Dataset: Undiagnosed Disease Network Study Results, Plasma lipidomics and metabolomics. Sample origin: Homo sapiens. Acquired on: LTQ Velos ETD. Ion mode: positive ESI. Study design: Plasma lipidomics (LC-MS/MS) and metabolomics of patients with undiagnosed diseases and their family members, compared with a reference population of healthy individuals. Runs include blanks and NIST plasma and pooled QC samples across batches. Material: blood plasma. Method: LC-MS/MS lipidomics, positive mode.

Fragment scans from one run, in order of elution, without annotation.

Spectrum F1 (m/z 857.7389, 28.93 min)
# ++++ (> 70 %)
165.0914
# +++ (30–70 %)
179.1072 441.3741
# ++ (10–30 %)
151.0757 166.0948 175.0758 177.0915 442.3771 443.3896 579.5359 601.5181
# + (≤ 10 %)
176.0791 180.1104 189.0915 191.1072 203.1071 205.1228 217.1229 219.1385 245.1542 325.1438 444.3927 551.5048 573.4869 580.5401 591.4414 592.4456 602.5212

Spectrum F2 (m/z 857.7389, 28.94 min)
# ++++ (> 70 %)
441.4179 591.4901
# ++ (10–30 %)
443.3847 593.4948
# + (≤ 10 %)
177.2242 179.1565 189.0912 219.2429 245.2300 259.1707 385.3256 415.4041 417.4014 427.3875 429.4231 439.5345 442.1260 573.5497 577.4917 579.5619 601.6007 633.5871 705.7415 839.8508

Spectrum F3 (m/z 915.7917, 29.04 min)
# ++++ (> 70 %)
326.3057 591.5842
# +++ (30–70 %)
282.2806 310.3163 354.3371 563.5482 857.7626
# ++ (10–30 %)
97.0265 123.9257 245.2682 253.7855 261.1284 261.2227 264.2639 281.0793 291.9374 338.2656 366.3678 366.4067 451.3981 678.6055

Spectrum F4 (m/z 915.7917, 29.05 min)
# ++++ (> 70 %)
857.7921
# + (≤ 10 %)
630.6360 830.9189 855.8972 896.8580 897.7239 898.8289

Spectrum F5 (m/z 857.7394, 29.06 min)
# ++++ (> 70 %)
165.0914
# +++ (30–70 %)
179.1071 441.3740
# ++ (10–30 %)
151.0757 175.0758 177.0915 443.3893
# + (≤ 10 %)
97.1011 109.1013 111.1170 137.0966 189.0916 191.1071 203.1070 205.1229 217.1228 219.1384 231.1388 245.1539 313.1439 325.1443 327.1603 367.1916 415.3580 427.3583 429.3737 579.5347 591.4421

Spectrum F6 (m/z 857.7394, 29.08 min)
# ++++ (> 70 %)
441.4183 591.4905
# ++ (10–30 %)
443.4340 593.5114
# + (≤ 10 %)
177.0865 179.1080 189.0816 205.1361 219.2149 245.1651 259.1926 313.1774 327.1693 329.2225 385.4343 415.4001 417.3515 427.3958 429.3735 439.4100 535.4431 573.5224 577.4727 579.5051 601.5883 633.5671 705.7634 839.7449

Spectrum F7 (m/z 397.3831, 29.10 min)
# ++++ (> 70 %)
243.2126 257.1917
# +++ (30–70 %)
135.0935 147.1095 149.1195 161.1039 175.1597 189.1815 203.1592 215.2556 229.1728 261.2532 285.2385 287.2637 299.2578 301.2898 315.2823
# ++ (10–30 %)
109.1115 163.1906 201.2228 217.1856 233.2060 247.2507 271.2094 273.2396 275.2647 313.3055 379.2408

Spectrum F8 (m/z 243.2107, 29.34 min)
# ++++ (> 70 %)
147.1245 161.1417 243.2127
# +++ (30–70 %)
135.1406 187.1547
# ++ (10–30 %)
95.1291 107.1393 109.1250 121.1097 149.1411 159.1731 173.1742 201.1440 215.1950
# + (≤ 10 %)
111.1276 119.1417 142.9088 145.1637 163.2119 175.1681 183.1453 185.1040 225.1266 225.9941 241.1327

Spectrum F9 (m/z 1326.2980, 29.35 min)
# ++++ (> 70 %)
673.6646
# +++ (30–70 %)
674.7401 1308.4763
# ++ (10–30 %)
491.2710 513.2927 553.5140 653.3601 675.7531 679.6243 829.7787 894.1091 925.5344 929.8788 1026.6884 1030.0802 1046.2285 1064.1531 1096.1031 1205.6971 1208.2778 1225.0399 1226.1825 1264.1888 1268.2001 1272.5481 1282.9109 1285.0609 1290.8610

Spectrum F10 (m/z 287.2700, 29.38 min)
# ++++ (> 70 %)
175.1576
# +++ (30–70 %)
135.0946 161.1526 189.1819 191.1877 203.1485 217.2116 231.1877
# ++ (10–30 %)
95.0936 109.0861 121.0848 123.1117 147.1303 149.1092 165.1591 177.1521 179.1871 205.1897 245.3064 259.2597
# + (≤ 10 %)
97.1083 105.1362 133.1040 187.1233 193.2488 227.1468 269.1405 270.1508

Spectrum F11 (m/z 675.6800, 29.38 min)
# ++++ (> 70 %)
305.2459 306.2492
# +++ (30–70 %)
307.2522
# ++ (10–30 %)
370.3556 371.3590
# + (≤ 10 %)
95.0855 109.1016 123.1170 135.1168 136.1217 147.1170 148.1203 149.1322 161.1329 162.1362 175.1489 176.1506 215.1822 369.3521

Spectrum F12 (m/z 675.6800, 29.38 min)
# ++++ (> 70 %)
305.2758 306.2448
# ++ (10–30 %)
307.2291
# + (≤ 10 %)
369.3270 370.3893 371.4145 657.5313 658.5947
